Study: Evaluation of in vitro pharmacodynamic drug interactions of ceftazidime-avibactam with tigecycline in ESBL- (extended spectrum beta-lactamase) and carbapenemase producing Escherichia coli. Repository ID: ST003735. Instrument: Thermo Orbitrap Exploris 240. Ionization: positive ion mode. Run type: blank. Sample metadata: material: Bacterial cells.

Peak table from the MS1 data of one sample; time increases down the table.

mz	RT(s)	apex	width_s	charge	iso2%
165.102	471	1.8e4	24	-	-
177.102	471	1.7e4	14	-	-
279.170	471	1.6e4	22	-	-
179.093	471	1.6e4	22	-	-
432.280	471	1.5e4	16	-	-
132.105	471	1.5e4	10	-	-
209.128	471	1.5e4	23	-	-
409.271	471	1.4e4	15	-	-
184.133	471	1.3e4	12	-	-
344.787	471	1.3e4	12	-	-
102.128	472	2.5e5	20	1	4
189.123	472	1.5e5	26	-	-
181.133	472	8.0e4	26	-	-
113.071	472	6.7e4	23	-	-
130.159	472	6.1e4	18	-	-
69.045	472	4.9e4	16	-	-
141.102	472	4.8e4	23	-	-
100.112	472	4.1e4	19	-	-
150.128	472	3.9e4	18	-	-
199.180	472	3.8e4	21	-	-
128.082	472	3.7e4	21	-	-
121.065	472	2.9e4	26	-	-
225.087	472	2.7e4	26	-	-
167.154	472	2.6e4	23	-	-
87.044	472	2.4e4	21	-	-
154.097	472	2.4e4	25	-	-
565.566	472	2.3e4	16	-	-
199.144	472	2.3e4	26	-	-
424.363	472	2.2e4	17	-	-
170.117	472	2.2e4	30	-	-
195.149	472	1.8e4	27	-	-
147.076	472	1.3e4	15	-	-
184.985	473	2.2e5	15	-	-
74.060	473	1.8e5	20	-	-
84.081	473	1.4e5	10	1	-
115.086	473	1.1e5	25	1	-
83.060	473	1.0e5	20	-	-
186.981	473	8.9e4	9	-	-
203.139	473	8.5e4	28	-	-
155.118	473	8.4e4	20	-	-
211.108	473	8.0e4	27	-	-
139.988	473	6.8e4	17	-	-
219.134	473	6.4e4	27	-	-
98.071	473	4.8e4	16	-	-
453.325	473	4.3e4	18	1	-
141.983	473	3.3e4	7	-	-
136.062	473	3.3e4	28	-	-
175.119	473	2.7e4	8	-	-
171.113	473	2.5e4	22	-	-
140.996	473	2.4e4	16	-	-
452.394	473	2.2e4	18	-	-
152.070	473	2.2e4	27	-	-
512.415	473	2.2e4	19	-	-
130.097	473	1.9e4	7	-	-
150.076	473	1.9e4	21	-	-
143.959	473	1.9e4	16	-	-
496.420	473	1.7e4	19	-	-
326.378	473	1.6e4	6	-	-
215.139	474	3.3e5	27	1	-
183.149	474	6.8e4	22	-	-
125.071	474	4.2e4	24	-	-
154.086	474	4.0e4	25	-	-
127.086	474	3.4e4	20	-	-
268.104	474	3.0e4	23	-	-
663.452	474	2.6e4	19	1	-
482.405	474	2.5e4	19	-	-
140.082	474	2.4e4	20	-	-
122.071	474	2.3e4	18	-	-
210.196	474	1.9e4	20	-	-
89.060	474	1.9e4	18	-	-
126.066	474	1.6e4	20	-	-
189.102	474	1.6e4	22	-	-
167.013	474	1.6e4	19	-	-
680.479	474	1.3e4	15	-	-
245.186	475	1.7e5	28	-	-
195.123	475	6.2e4	10	-	-
232.173	475	6.2e4	27	-	-
306.151	475	5.9e4	14	-	-
112.087	475	5.5e4	26	-	-
148.097	475	5.0e4	24	-	-
97.076	475	4.5e4	20	-	-
99.055	475	4.3e4	22	-	-
257.186	475	3.6e4	24	-	-
76.076	475	2.3e4	17	-	-
169.097	475	2.1e4	25	-	-
127.123	475	2.0e4	21	-	-
197.165	475	2.0e4	28	-	-
173.128	475	1.9e4	20	-	-
222.112	475	1.9e4	17	-	-
283.175	475	1.8e4	17	-	-
87.092	475	1.8e4	20	-	-
217.104	475	1.7e4	6	-	-
179.118	475	1.7e4	25	-	-
277.154	475	1.7e4	34	-	-
570.457	475	1.6e4	19	-	-
408.368	475	1.6e4	14	-	-
180.102	475	1.5e4	23	-	-
101.107	475	1.5e4	20	-	-
134.117	475	1.4e4	11	-	-
216.207	475	1.3e4	4	-	-
452.321	476	1.8e5	17	-	-
194.117	476	1.7e5	19	-	-
111.092	476	8.2e4	19	-	-
139.123	476	7.0e4	18	-	-
88.076	476	6.7e4	20	-	-
129.102	476	6.6e4	23	-	-
225.127	476	6.6e4	19	-	-
239.149	476	4.5e4	18	-	-
198.124	476	4.1e4	26	-	-
195.076	476	3.4e4	26	-	-
240.134	476	3.3e4	28	-	-
438.379	476	3.2e4	17	-	-
151.096	476	3.0e4	24	-	-
187.108	476	3.0e4	23	-	-
142.122	476	2.7e4	14	-	-
117.102	476	2.6e4	15	-	-
102.091	476	2.6e4	23	-	-
231.113	476	2.2e4	28	-	-
125.107	476	2.2e4	20	-	-
394.352	476	2.2e4	15	-	-
101.071	476	2.0e4	9	-	-
96.044	476	1.9e4	20	-	-
60.056	476	1.8e4	13	-	-
316.223	476	1.7e4	20	-	-
457.277	476	1.7e4	6	-	-
237.123	476	1.6e4	34	-	-
388.254	476	1.6e4	17	-	-
98.096	476	1.6e4	21	-	-
380.337	476	1.6e4	15	-	-
168.077	476	1.5e4	24	-	-
154.061	476	1.4e4	19	-	-
259.107	476	1.3e4	19	-	-
134.081	477	2.0e5	13	1	8
146.081	477	7.5e4	26	-	-
141.113	477	6.0e4	20	-	-
139.086	477	5.5e4	23	-	-
193.170	477	3.7e4	4	-	-
124.087	477	2.7e4	20	-	-
121.084	477	2.5e4	28	-	-
468.389	477	2.4e4	18	-	-
240.170	477	2.3e4	26	-	-
95.060	477	2.1e4	21	-	-
172.133	477	2.1e4	7	-	-
300.201	477	1.6e4	17	-	-
101.060	477	1.3e4	9	-	-
164.107	477	1.3e4	7	-	-
168.069	477	3.2e5	8	-	-
156.077	477	6.7e4	25	-	-
182.092	477	4.0e4	25	-	-
273.138	477	2.9e4	16	-	-
96.922	477	1.5e4	6	-	-
100.039	477	1.3e4	25	-	-
177.043	479	4.1e5	13	-	-
179.040	479	3.9e5	13	-	-
342.044	479	3.2e5	13	-	-
391.053	479	2.7e5	12	-	-
393.050	479	2.6e5	12	-	-
446.053	479	2.6e5	9	1	60
444.056	479	2.3e5	9	-	-
289.041	479	2.1e5	13	-	-
719.057	479	1.9e5	13	1	33
395.047	479	1.6e5	10	-	-
88.063	479	1.3e5	12	-	-
181.037	479	1.3e5	13	-	-
389.056	479	1.2e5	11	-	-
707.074	479	1.1e5	13	-	-
499.056	479	1.1e5	11	-	-
553.058	479	9.2e4	13	-	-
442.059	479	8.7e4	9	-	-
232.043	479	8.1e4	13	-	-
497.059	479	7.7e4	12	-	-
344.041	479	7.4e4	13	-	-
501.053	479	7.2e4	11	-	-
230.046	479	6.9e4	13	-	-
551.061	479	6.2e4	13	-	-
450.047	479	6.1e4	10	-	-
605.062	479	6.0e4	10	1	98
419.552	479	5.1e4	9	-	-
658.065	479	4.7e4	12	-	-
90.060	479	4.7e4	13	-	-
418.553	479	4.3e4	12	-	-
609.056	479	3.6e4	12	-	-
73.034	479	3.6e4	13	-	-
503.050	479	3.4e4	11	-	-
603.065	479	3.4e4	10	1	-
417.555	479	3.1e4	13	-	-
341.044	479	3.1e4	12	-	-
821.069	479	2.9e4	10	-	-
196.067	479	2.8e4	12	-	-
312.547	479	2.6e4	13	-	-
79.230	479	2.3e4	9	-	-
313.545	479	2.3e4	4	-	-
366.549	479	1.8e4	5	-	-
416.556	479	1.7e4	10	-	-
79.452	479	1.7e4	9	-	-
549.064	479	1.7e4	5	-	-
76.087	479	1.4e4	12	-	-
552.059	480	1.0e5	13	-	-
71.037	480	1.0e5	11	-	-
660.062	480	4.6e4	13	-	-
397.044	480	4.5e4	12	-	-
819.072	480	4.0e4	9	-	-
874.072	480	2.4e4	6	-	-
611.053	480	1.8e4	10	-	-
288.041	480	1.6e4	12	-	-
452.044	480	1.4e4	12	-	-
554.056	481	9.1e4	13	1	36
550.062	481	5.2e4	11	-	-
291.038	481	3.4e4	13	-	-
420.550	481	3.1e4	13	-	-
194.070	481	2.9e4	13	-	-
872.075	481	2.1e4	6	-	-
394.048	482	1.8e4	8	-	-
310.550	482	1.7e4	13	-	-
84.081	483	7.1e4	6	-	-
234.040	483	3.6e4	12	-	-
311.548	483	2.8e4	10	-	-
718.056	483	2.6e4	13	-	-
364.552	483	1.7e4	11	-	-
365.550	483	1.5e4	13	-	-
251.139	484	1.3e4	10	-	-
244.137	485	3.5e4	12	-	-
291.170	485	3.4e4	29	-	-
185.092	485	3.4e4	10	-	-
252.123	485	1.8e4	9	-	-
324.191	485	1.8e4	9	-	-
384.249	485	1.5e4	10	-	-
287.196	485	1.3e4	9	-	-
471.557	485	1.2e4	11	-	-
238.107	486	3.3e4	11	-	-
275.139	486	2.8e4	11	-	-
257.113	486	2.2e4	8	-	-
203.102	486	1.8e4	9	-	-
202.107	486	1.7e4	11	-	-
282.145	486	1.6e4	9	-	-
354.238	486	1.5e4	11	-	-
298.176	486	1.4e4	7	-	-
338.207	486	1.4e4	9	-	-
314.171	486	1.3e4	12	-	-
327.191	487	4.0e4	12	-	-
112.076	487	3.3e4	12	-	-
192.077	487	2.8e4	10	-	-
307.165	487	2.0e4	9	-	-
198.076	487	1.5e4	8	-	-
257.149	488	3.5e5	13	1	-
243.134	488	3.1e5	12	-	-
271.165	488	2.2e5	13	1	-
178.061	488	1.5e5	12	1	-
227.139	488	1.4e5	40	-	-
213.123	488	1.4e5	13	1	-
305.149	488	1.2e5	12	-	-
229.118	488	9.2e4	11	1	-
84.081	488	8.8e4	7	-	-
84.044	488	8.2e4	10	-	-
210.076	488	8.2e4	9	1	-
342.202	488	7.6e4	9	1	-
239.139	488	7.5e4	13	1	-
231.134	488	7.5e4	10	-	-
285.144	488	7.3e4	10	1	-
291.133	488	7.2e4	11	-	-
271.129	488	7.0e4	9	-	-
171.076	488	7.0e4	13	1	17
211.144	488	6.3e4	13	-	-
241.154	488	5.8e4	13	-	-
227.102	488	4.9e4	10	1	-
261.123	488	4.8e4	11	1	-
213.087	488	4.3e4	11	-	-
222.087	488	4.2e4	9	-	-
196.060	488	3.7e4	9	-	-
356.217	488	3.6e4	11	-	-
215.102	488	3.3e4	11	-	-
183.076	488	3.3e4	10	-	-
245.149	488	3.1e4	12	-	-
197.092	488	2.9e4	11	-	-
313.175	488	2.7e4	10	-	-
273.181	488	2.5e4	12	-	-
201.087	488	2.2e4	9	-	-
340.223	488	2.1e4	28	-	-
289.154	488	2.1e4	11	-	-
261.144	488	2.0e4	12	-	-
281.149	488	1.9e4	11	-	-
253.118	488	1.9e4	9	-	-
176.092	488	1.8e4	9	-	-
220.108	488	1.7e4	9	-	-
277.118	488	1.7e4	9	-	-
289.121	488	1.5e4	8	-	-
223.107	488	1.4e4	11	-	-
284.160	488	1.4e4	8	-	-
128.107	488	1.3e4	8	-	-
225.123	489	1.5e5	12	-	-
140.070	489	7.5e4	10	1	-
199.108	489	5.8e4	36	-	-
224.091	489	5.0e4	9	-	-
227.081	489	4.1e4	11	1	-
255.170	489	4.0e4	11	-	-
148.060	489	3.9e4	10	-	-
326.207	489	3.8e4	10	1	-
370.233	489	3.7e4	11	-	-
217.118	489	3.7e4	11	-	-
299.160	489	2.7e4	11	-	-
164.045	489	2.6e4	10	-	-
253.154	489	2.6e4	11	-	-
98.060	489	2.6e4	9	-	-
328.186	489	2.0e4	9	-	-
216.086	489	1.9e4	8	-	-
206.092	489	1.9e4	17	-	-
312.191	489	1.8e4	8	-	-
198.087	489	1.5e4	10	-	-
330.202	489	1.5e4	9	-	-
314.207	489	1.5e4	8	-	-
473.553	489	1.4e4	12	-	-
259.165	490	2.7e4	12	-	-
180.077	490	1.3e4	11	-	-
129.102	490	2.0e4	8	-	-
236.103	490	2.0e4	9	-	-
292.137	490	1.3e4	11	-	-
231.972	492	3.6e5	3	-	-
247.108	492	3.5e5	3	-	-
242.938	492	2.4e5	4	-	-
152.032	492	1.3e5	9	-	-
445.963	493	3.8e5	6	-	-
513.950	493	3.6e5	6	-	-
90.974	493	3.3e5	3	-	-
435.934	493	3.2e5	3	-	-
503.922	493	2.1e5	5	-	-
571.909	493	2.0e5	3	-	-
279.131	493	1.5e5	5	-	-
862.801	494	3.4e5	6	1	-
228.416	494	3.0e5	12	-	-
686.798	494	2.9e5	8	-	-
823.793	494	2.8e5	4	-	-
423.885	494	2.6e5	8	-	-
857.786	494	2.5e5	5	-	-
615.821	494	2.4e5	8	-	-
320.954	494	1.9e5	4	-	-
581.937	494	1.9e5	6	-	-
388.942	494	1.8e5	4	-	-
61.874	494	1.5e5	6	-	-
296.009	494	1.4e5	7	-	-
853.771	494	1.3e5	6	-	-
134.019	494	1.3e5	6	-	-
269.993	494	1.2e5	6	-	-
785.785	494	1.0e5	6	-	-
76.982	494	9.2e4	6	-	-
164.029	494	8.7e4	6	-	-
726.827	494	8.1e4	6	-	-
765.835	495	3.4e5	5	-	-
550.824	495	2.9e5	8	-	-
228.419	495	2.8e5	7	-	-
751.795	495	2.8e5	7	-	-
90.978	495	2.7e5	5	-	-
867.816	495	2.7e5	5	-	-
736.856	495	2.5e5	5	-	-
892.780	495	2.3e5	6	-	-
858.786	495	2.2e5	6	-	-
731.842	495	2.1e5	4	-	-
891.781	495	1.9e5	6	-	-
70.542	495	1.8e5	6	-	-
872.830	495	1.7e5	4	-	-
804.843	495	1.7e5	6	-	-
727.825	495	1.6e5	5	-	-
685.805	495	1.4e5	7	-	-
90.965	495	1.4e5	7	-	-
697.848	495	1.2e5	6	-	-
85.650	495	8.4e4	5	-	-
833.822	496	3.4e5	6	1	-
160.034	496	2.9e5	7	-	-
794.814	496	2.7e5	6	1	-
62.988	496	2.5e5	5	-	-
822.773	496	1.4e5	6	-	-
247.105	496	1.0e5	6	-	-
293.147	496	8.7e4	5	-	-
84.536	496	6.6e4	6	-	-
226.945	497	4.1e5	4	-	-
824.792	497	2.6e5	6	-	-
790.799	497	2.1e5	6	-	-
789.800	497	2.1e5	6	-	-
559.859	497	2.1e5	6	1	-
150.932	497	2.1e5	14	-	-
226.997	497	1.8e5	7	-	-
69.428	497	1.5e5	6	-	-
210.050	497	1.2e5	8	-	-
216.913	497	1.0e5	10	-	-
492.873	497	1.0e5	6	-	-
883.749	497	6.2e4	6	-	-
176.066	498	1.5e5	7	-	-
878.734	499	4.2e5	8	-	-
482.837	499	3.8e5	9	-	-
876.738	499	3.7e5	8	-	-
676.770	499	3.1e5	10	-	-
812.744	499	2.4e5	5	-	-
744.757	499	2.4e5	6	-	-
870.703	499	1.6e5	10	-	-
80.946	499	1.6e5	13	-	-
800.718	500	4.1e5	5	-	-
792.687	500	3.3e5	5	-	-
858.676	500	3.3e5	5	-	-
788.693	500	3.2e5	5	-	-
868.706	500	2.9e5	4	-	-
346.862	500	2.6e5	7	-	-
